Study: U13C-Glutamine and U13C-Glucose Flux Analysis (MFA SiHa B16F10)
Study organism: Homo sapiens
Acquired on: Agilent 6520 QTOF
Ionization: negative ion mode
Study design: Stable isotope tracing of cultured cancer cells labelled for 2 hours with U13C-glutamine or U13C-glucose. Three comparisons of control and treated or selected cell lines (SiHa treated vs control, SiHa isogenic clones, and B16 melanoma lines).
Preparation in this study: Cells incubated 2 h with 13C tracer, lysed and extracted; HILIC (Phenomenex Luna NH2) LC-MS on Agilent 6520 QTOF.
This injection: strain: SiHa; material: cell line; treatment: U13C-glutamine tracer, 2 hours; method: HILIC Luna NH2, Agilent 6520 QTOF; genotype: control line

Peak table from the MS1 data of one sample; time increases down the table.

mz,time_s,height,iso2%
373.141,218,1.4e3,-
356.169,218,1.3e3,-
383.335,218,1.2e3,-
465.334,219,2.4e3,-
760.502,219,2.2e3,-
180.133,219,1.9e3,-
485.320,219,1.4e3,-
358.240,219,1.3e3,-
171.138,219,1.3e3,-
714.509,219,1.1e3,-
439.373,219,9.4e2,-
800.546,220,2.8e3,-
483.295,220,2.1e3,-
230.996,220,1.8e3,-
308.189,220,1.4e3,-
865.531,220,1.2e3,55
496.279,220,1.1e3,-
527.358,220,1.0e3,-
325.310,221,2.3e3,-
295.264,221,1.5e3,-
313.231,221,1.1e3,-
286.100,221,9.7e2,-
153.017,221,9.6e2,-
365.342,222,2.0e3,-
888.575,222,1.3e3,-
143.107,222,1.3e3,-
479.352,222,1.1e3,-
171.100,222,9.8e2,-
263.097,222,9.6e2,-
298.303,223,3.1e3,-
271.228,223,3.0e3,-
465.337,223,2.9e3,-
734.514,223,1.5e3,-
308.266,223,1.1e3,-
377.237,224,2.0e3,-
312.291,224,1.5e3,-
479.173,224,1.2e3,-
462.315,225,1.7e3,-
718.482,225,1.6e3,-
801.553,226,1.6e3,-
493.328,226,1.1e3,-
275.103,226,1.0e3,-
286.093,226,9.6e2,-
495.346,227,2.1e3,-
295.260,227,1.8e3,-
337.229,227,1.3e3,-
196.127,227,1.1e3,-
812.531,227,9.8e2,-
859.617,228,3.0e3,24
298.301,228,2.9e3,-
353.342,228,2.2e3,-
751.530,228,1.8e3,-
241.073,228,1.7e3,-
380.254,228,1.4e3,-
277.216,228,1.3e3,-
914.589,228,1.2e3,-
866.552,228,1.1e3,-
661.400,228,1.1e3,-
170.079,229,1.6e3,-
228.064,229,1.5e3,-
786.513,229,1.1e3,-
180.131,230,1.9e3,-
910.626,230,1.6e3,-
275.107,230,1.6e3,-
269.145,230,1.5e3,-
240.069,230,1.5e3,-
687.519,230,1.4e3,-
213.091,230,1.2e3,-
363.018,230,9.5e2,-
270.251,231,2.0e3,-
738.510,231,1.3e3,-
280.236,232,2.6e3,-
95.014,232,2.4e3,-
251.201,232,1.8e3,-
744.501,232,1.5e3,-
549.182,232,1.2e3,-
268.235,232,1.1e3,-
437.310,233,2.8e3,-
356.174,233,1.8e3,-
286.100,233,1.2e3,-
259.247,233,1.1e3,-
259.243,234,1.2e3,-
477.307,234,1.1e3,-
687.500,235,1.5e3,-
686.475,236,3.0e3,-
334.146,236,2.4e3,-
433.286,236,1.5e3,-
744.509,236,1.2e3,-
850.560,237,2.0e3,-
549.188,237,1.5e3,-
210.077,237,1.3e3,-
840.554,238,2.9e3,-
866.564,238,1.7e3,-
816.546,238,1.3e3,-
358.140,238,1.2e3,-
173.958,238,9.7e2,-
936.633,238,9.3e2,-
284.043,239,1.7e3,-
407.157,239,1.5e3,-
421.226,239,1.1e3,-
499.377,239,1.0e3,-
447.136,239,9.5e2,-
734.531,240,2.9e3,-
845.597,240,1.3e3,-
326.032,240,1.1e3,-
284.165,240,1.1e3,-
706.482,240,1.1e3,-
441.133,240,9.9e2,-
225.186,240,9.8e2,-
865.573,241,2.4e3,-
841.547,241,1.6e3,-
876.574,241,1.1e3,-
827.566,241,1.0e3,-
286.106,241,9.5e2,-
183.076,242,3.0e3,-
354.051,242,2.5e3,-
694.480,242,1.5e3,-
687.509,242,1.1e3,-
509.290,243,2.3e3,24
698.555,243,1.9e3,-
163.060,243,1.7e3,-
270.150,243,1.0e3,-
547.419,243,9.9e2,-
344.161,243,9.4e2,-
149.045,244,3.0e3,-
361.007,244,1.6e3,-
935.641,244,1.5e3,-
548.176,244,1.4e3,-
557.284,244,1.2e3,-
228.068,244,9.3e2,-
867.544,245,1.9e3,-
735.534,245,1.6e3,-
289.059,245,1.5e3,-
549.183,245,1.5e3,-
826.559,245,1.3e3,-
325.183,245,9.6e2,-
356.116,246,2.6e3,-
107.036,246,2.5e3,-
270.215,246,1.9e3,-
856.508,246,1.7e3,-
298.240,246,1.6e3,-
818.632,246,1.3e3,-
449.283,246,1.2e3,-
218.049,246,1.1e3,-
358.134,247,1.8e3,-
343.165,247,1.7e3,-
146.029,247,1.4e3,-
556.274,247,1.3e3,-
229.146,247,1.3e3,-
284.167,247,1.1e3,-
299.258,248,3.0e3,-
855.504,249,3.1e3,-
90.028,249,1.5e3,-
357.154,249,1.0e3,-
895.574,250,2.2e3,-
832.506,250,2.0e3,-
356.171,250,1.9e3,-
162.049,250,1.4e3,-
712.491,250,1.3e3,-
351.215,250,9.7e2,-
557.173,251,1.3e3,-
449.276,251,1.2e3,-
868.549,251,1.1e3,-
157.036,252,2.1e3,-
559.188,252,1.5e3,-
249.077,252,1.4e3,-
218.041,252,1.2e3,-
400.130,252,1.0e3,-
121.033,252,9.9e2,-
213.083,252,9.2e2,-
805.489,253,2.8e3,-
277.018,253,1.9e3,-
819.517,253,1.9e3,-
320.135,253,1.2e3,-
286.104,253,1.1e3,-
546.171,253,1.1e3,-
131.192,253,9.5e2,-
213.186,254,3.2e3,-
872.545,254,2.7e3,-
151.044,254,2.4e3,-
304.052,254,2.1e3,-
802.559,254,1.7e3,-
225.183,254,1.5e3,-
897.560,255,2.7e3,-
843.537,255,2.6e3,73
136.016,255,1.6e3,-
249.073,255,1.2e3,-
300.263,255,9.4e2,-
356.167,256,1.7e3,-
289.061,256,1.5e3,-
482.293,256,1.4e3,-
209.076,256,1.0e3,-
275.104,256,1.0e3,-
623.415,257,2.9e3,-
214.052,257,1.0e3,-
870.555,258,2.9e3,-
120.039,258,2.1e3,-
270.151,258,1.6e3,-
226.070,258,1.2e3,-
223.030,258,1.0e3,-
